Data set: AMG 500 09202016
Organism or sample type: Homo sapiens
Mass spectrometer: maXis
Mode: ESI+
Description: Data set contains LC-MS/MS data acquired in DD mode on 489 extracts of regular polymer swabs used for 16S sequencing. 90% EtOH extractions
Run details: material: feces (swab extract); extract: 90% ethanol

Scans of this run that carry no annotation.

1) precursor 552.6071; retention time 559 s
266.320 = 293; 268.297 = 268; 284.333 = 676; 285.341 = 152; 302.343 = 98; 516.575 = 131; 534.599 = 1000; 535.600 = 579; 536.610 = 243; 552.612 = 680

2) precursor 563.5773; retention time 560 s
83.097 = 1000; 93.084 = 463; 95.099 = 885; 97.114 = 584; 123.134 = 689; 245.260 = 714; 263.274 = 667; 265.283 = 562; 282.319 = 749; 548.617 = 687

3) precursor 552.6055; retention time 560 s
81.081 = 97; 266.319 = 310; 268.299 = 201; 284.334 = 648; 285.336 = 147; 302.348 = 171; 534.599 = 1000; 535.600 = 333; 536.620 = 198; 552.610 = 720

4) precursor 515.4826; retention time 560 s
89.018 = 122; 105.019 = 41; 115.037 = 97; 143.035 = 1000; 144.037 = 79; 161.048 = 125; 162.054 = 32; 212.190 = 28; 265.301 = 30; 329.256 = 110

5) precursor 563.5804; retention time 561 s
81.081 = 483; 83.097 = 510; 97.114 = 453; 109.116 = 336; 111.132 = 558; 245.262 = 474; 263.274 = 1000; 264.278 = 376; 265.288 = 584; 282.322 = 447

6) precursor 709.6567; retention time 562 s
163.166 = 8; 227.239 = 8; 309.322 = 12; 453.386 = 9; 481.422 = 8; 627.670 = 7; 663.551 = 7; 697.895 = 8; 704.367 = 9; 709.657 = 1000

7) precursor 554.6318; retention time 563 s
256.302 = 95; 266.329 = 295; 270.319 = 245; 280.346 = 90; 284.336 = 376; 298.351 = 98; 534.605 = 121; 536.618 = 1000; 537.620 = 559; 554.626 = 370

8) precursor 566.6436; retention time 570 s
82.078 = 21; 252.310 = 72; 264.313 = 1000; 265.315 = 145; 282.325 = 131; 518.613 = 33; 530.619 = 62; 548.630 = 365; 549.637 = 147; 550.648 = 24

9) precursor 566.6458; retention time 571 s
82.079 = 28; 252.312 = 70; 264.313 = 1000; 265.317 = 182; 282.326 = 132; 284.341 = 26; 518.618 = 38; 530.621 = 69; 548.632 = 443; 549.634 = 202

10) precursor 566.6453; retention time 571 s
252.311 = 83; 264.314 = 1000; 265.319 = 183; 282.328 = 139; 518.619 = 27; 530.619 = 79; 531.623 = 18; 548.633 = 385; 549.637 = 131; 550.646 = 16

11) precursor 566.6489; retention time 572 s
82.077 = 33; 252.313 = 83; 264.315 = 1000; 265.318 = 197; 282.327 = 162; 283.328 = 30; 530.619 = 57; 548.635 = 425; 549.639 = 137; 550.640 = 36

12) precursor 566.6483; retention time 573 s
82.081 = 23; 252.315 = 82; 264.315 = 1000; 265.318 = 159; 282.329 = 160; 518.617 = 24; 530.620 = 62; 531.627 = 34; 548.635 = 340; 549.640 = 132

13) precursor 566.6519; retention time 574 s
236.280 = 49; 252.316 = 77; 264.315 = 1000; 265.320 = 191; 282.332 = 115; 284.343 = 39; 518.624 = 44; 530.623 = 90; 548.637 = 493; 549.641 = 157

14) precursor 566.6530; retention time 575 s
236.282 = 47; 252.315 = 76; 264.317 = 1000; 265.320 = 190; 282.330 = 106; 518.618 = 43; 530.629 = 80; 531.633 = 33; 548.640 = 351; 549.644 = 125

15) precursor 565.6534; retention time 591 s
83.103 = 124; 95.109 = 147; 139.145 = 142; 153.163 = 119; 177.202 = 99; 247.305 = 229; 265.314 = 1000; 266.324 = 138; 283.332 = 219; 529.623 = 131

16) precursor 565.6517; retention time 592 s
81.088 = 103; 97.124 = 95; 123.145 = 107; 227.257 = 96; 247.303 = 320; 265.314 = 1000; 266.318 = 132; 283.330 = 255; 529.623 = 122; 550.695 = 163

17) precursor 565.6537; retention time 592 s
121.129 = 189; 149.167 = 133; 171.179 = 125; 247.300 = 252; 265.317 = 1000; 266.318 = 208; 283.332 = 131; 529.626 = 131; 547.638 = 134; 550.686 = 219

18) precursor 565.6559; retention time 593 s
81.088 = 180; 83.105 = 160; 85.122 = 173; 109.126 = 164; 265.316 = 1000; 266.319 = 318; 282.348 = 171; 302.376 = 148; 529.622 = 300; 550.692 = 637

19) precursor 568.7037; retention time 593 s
109.126 = 67; 121.128 = 63; 181.204 = 55; 247.298 = 58; 265.318 = 220; 302.376 = 168; 532.669 = 64; 550.689 = 1000; 551.694 = 292; 568.703 = 370

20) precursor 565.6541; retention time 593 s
81.090 = 179; 83.103 = 169; 121.132 = 139; 247.300 = 208; 265.318 = 750; 266.320 = 167; 282.351 = 178; 283.333 = 275; 550.691 = 1000; 551.695 = 280

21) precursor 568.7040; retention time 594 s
81.089 = 71; 247.302 = 43; 265.319 = 191; 282.348 = 53; 302.377 = 183; 532.673 = 94; 550.689 = 1000; 551.694 = 279; 552.695 = 73; 568.706 = 303

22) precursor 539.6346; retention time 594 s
83.103 = 231; 121.131 = 267; 123.148 = 215; 167.183 = 204; 239.295 = 542; 247.308 = 442; 257.310 = 493; 265.316 = 1000; 275.324 = 448; 503.597 = 247

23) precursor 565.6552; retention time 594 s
81.089 = 180; 95.109 = 159; 121.132 = 76; 247.301 = 108; 265.316 = 360; 282.349 = 78; 302.379 = 94; 532.680 = 98; 550.690 = 1000; 551.696 = 334

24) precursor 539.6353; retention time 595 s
81.089 = 138; 83.106 = 127; 95.108 = 136; 97.122 = 138; 135.149 = 201; 239.295 = 273; 257.311 = 335; 265.317 = 1000; 266.321 = 216; 275.327 = 333

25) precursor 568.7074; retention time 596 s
81.089 = 38; 83.107 = 44; 95.109 = 66; 109.127 = 47; 265.318 = 93; 532.681 = 49; 550.691 = 1000; 551.695 = 311; 552.697 = 51; 568.707 = 400

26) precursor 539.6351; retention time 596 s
81.091 = 523; 83.106 = 331; 115.106 = 267; 123.147 = 257; 239.295 = 372; 257.312 = 253; 265.318 = 1000; 266.321 = 284; 282.349 = 402; 283.330 = 443

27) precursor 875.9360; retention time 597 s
95.107 = 11; 283.334 = 979; 284.337 = 155; 285.342 = 13; 311.372 = 1000; 312.376 = 185; 313.377 = 30

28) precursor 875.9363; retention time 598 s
283.334 = 1000; 284.338 = 185; 285.341 = 24; 311.372 = 987; 312.376 = 196; 313.379 = 21; 327.374 = 14; 415.447 = 11; 443.486 = 11

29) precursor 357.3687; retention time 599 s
95.107 = 243; 135.152 = 131; 149.169 = 145; 161.173 = 329; 193.170 = 131; 198.234 = 122; 201.215 = 220; 247.231 = 202; 261.253 = 196; 357.366 = 1000

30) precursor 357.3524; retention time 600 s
93.093 = 75; 107.111 = 101; 119.107 = 81; 135.144 = 97; 147.155 = 72; 193.161 = 76; 207.186 = 70; 275.256 = 87; 321.322 = 89; 357.351 = 1000

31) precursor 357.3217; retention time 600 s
95.096 = 114; 105.083 = 89; 109.113 = 328; 119.100 = 174; 149.149 = 209; 161.152 = 258; 201.191 = 111; 209.184 = 130; 215.206 = 135; 357.324 = 1000

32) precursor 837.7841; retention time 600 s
87.054 = 8; 115.125 = 8; 117.105 = 16; 204.187 = 8; 224.200 = 8; 311.330 = 17; 312.335 = 13; 313.331 = 8; 523.412 = 8; 837.781 = 1000

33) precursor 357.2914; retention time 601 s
93.075 = 142; 121.106 = 147; 133.109 = 206; 135.120 = 147; 149.135 = 139; 161.138 = 253; 187.157 = 129; 221.155 = 124; 261.199 = 150; 357.293 = 1000

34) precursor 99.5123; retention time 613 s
77.998 = 90; 88.003 = 86; 91.006 = 97; 93.918 = 60; 96.007 = 244; 97.009 = 1000; 97.073 = 23; 97.121 = 72; 98.006 = 189

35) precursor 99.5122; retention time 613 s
78.999 = 27; 82.996 = 23; 87.003 = 338; 88.002 = 107; 92.948 = 25; 96.008 = 373; 96.987 = 23; 97.010 = 1000; 97.079 = 40; 98.007 = 88

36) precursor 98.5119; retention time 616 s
74.955 = 55; 86.006 = 158; 87.005 = 348; 87.098 = 52; 88.003 = 57; 95.009 = 72; 96.009 = 1000; 97.009 = 143

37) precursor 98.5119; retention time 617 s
74.940 = 82; 84.945 = 150; 87.004 = 1000; 90.946 = 183; 95.011 = 116; 96.009 = 262; 97.009 = 344

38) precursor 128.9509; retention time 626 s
84.079 = 110; 86.954 = 89; 88.970 = 75; 112.116 = 82; 114.970 = 1000; 115.930 = 78; 118.965 = 107; 128.950 = 972

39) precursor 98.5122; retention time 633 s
77.997 = 94; 87.004 = 154; 89.946 = 66; 96.009 = 1000

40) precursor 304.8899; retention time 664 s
195.876 = 228; 197.892 = 267; 209.892 = 214; 213.886 = 343; 214.896 = 188; 226.893 = 1000; 251.886 = 221; 253.878 = 815; 263.905 = 208; 282.886 = 195

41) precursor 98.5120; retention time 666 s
85.077 = 176; 86.004 = 176; 87.005 = 759; 90.947 = 201; 95.016 = 55; 96.010 = 1000

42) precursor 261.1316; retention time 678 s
194.947 = 94; 209.881 = 79; 236.997 = 49; 241.173 = 180; 254.954 = 157; 259.116 = 142; 261.130 = 1000

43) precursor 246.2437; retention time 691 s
88.075 = 74; 106.087 = 65; 124.088 = 127; 191.024 = 65; 227.183 = 49; 246.245 = 1000

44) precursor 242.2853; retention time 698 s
83.082 = 89; 85.104 = 144; 145.981 = 84; 158.097 = 63; 237.067 = 69; 242.288 = 1000

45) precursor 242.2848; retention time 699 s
86.097 = 148; 93.070 = 109; 213.129 = 137; 229.163 = 43; 242.281 = 1000

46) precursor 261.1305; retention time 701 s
124.075 = 179; 133.088 = 176; 259.116 = 90; 261.132 = 1000

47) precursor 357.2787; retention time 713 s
95.087 = 672; 107.083 = 656; 117.065 = 524; 133.101 = 721; 135.084 = 508; 165.124 = 524; 168.027 = 557; 219.883 = 590; 341.342 = 574; 355.285 = 1000

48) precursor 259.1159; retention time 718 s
204.157 = 209; 230.255 = 288; 240.196 = 195; 241.265 = 56; 257.273 = 298; 259.117 = 1000

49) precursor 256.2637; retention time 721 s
255.072 = 132; 256.258 = 1000

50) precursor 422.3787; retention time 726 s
108.084 = 34; 224.149 = 26; 233.161 = 29; 266.194 = 24; 268.207 = 140; 294.225 = 28; 295.226 = 42; 336.264 = 28; 407.351 = 31; 422.376 = 1000

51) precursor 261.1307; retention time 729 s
131.972 = 78; 176.141 = 114; 201.883 = 83; 254.946 = 51; 261.132 = 1000

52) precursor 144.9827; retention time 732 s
121.966 = 1000; 123.971 = 171; 131.959 = 91; 144.983 = 551

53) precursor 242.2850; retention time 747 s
113.128 = 51; 117.958 = 110; 128.959 = 56; 130.065 = 82; 148.955 = 88; 160.066 = 104; 231.890 = 48; 242.287 = 1000

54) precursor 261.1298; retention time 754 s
87.042 = 112; 123.122 = 134; 124.075 = 90; 133.061 = 78; 159.081 = 100; 175.097 = 118; 195.114 = 93; 208.882 = 81; 235.869 = 118; 261.131 = 1000

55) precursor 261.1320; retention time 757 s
120.082 = 129; 158.173 = 46; 186.938 = 63; 190.877 = 77; 208.875 = 117; 218.988 = 89; 228.911 = 114; 238.871 = 103; 259.116 = 131; 261.132 = 1000

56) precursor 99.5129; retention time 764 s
74.937 = 99; 87.005 = 621; 88.005 = 296; 89.004 = 55; 89.020 = 39; 90.021 = 61; 96.009 = 1000; 97.009 = 660; 98.008 = 52

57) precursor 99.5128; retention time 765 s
74.938 = 38; 87.004 = 391; 88.005 = 289; 92.949 = 48; 96.010 = 569; 97.010 = 1000; 98.005 = 36

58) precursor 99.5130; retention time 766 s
87.005 = 204; 88.004 = 126; 89.953 = 26; 94.939 = 39; 96.008 = 287; 97.011 = 1000
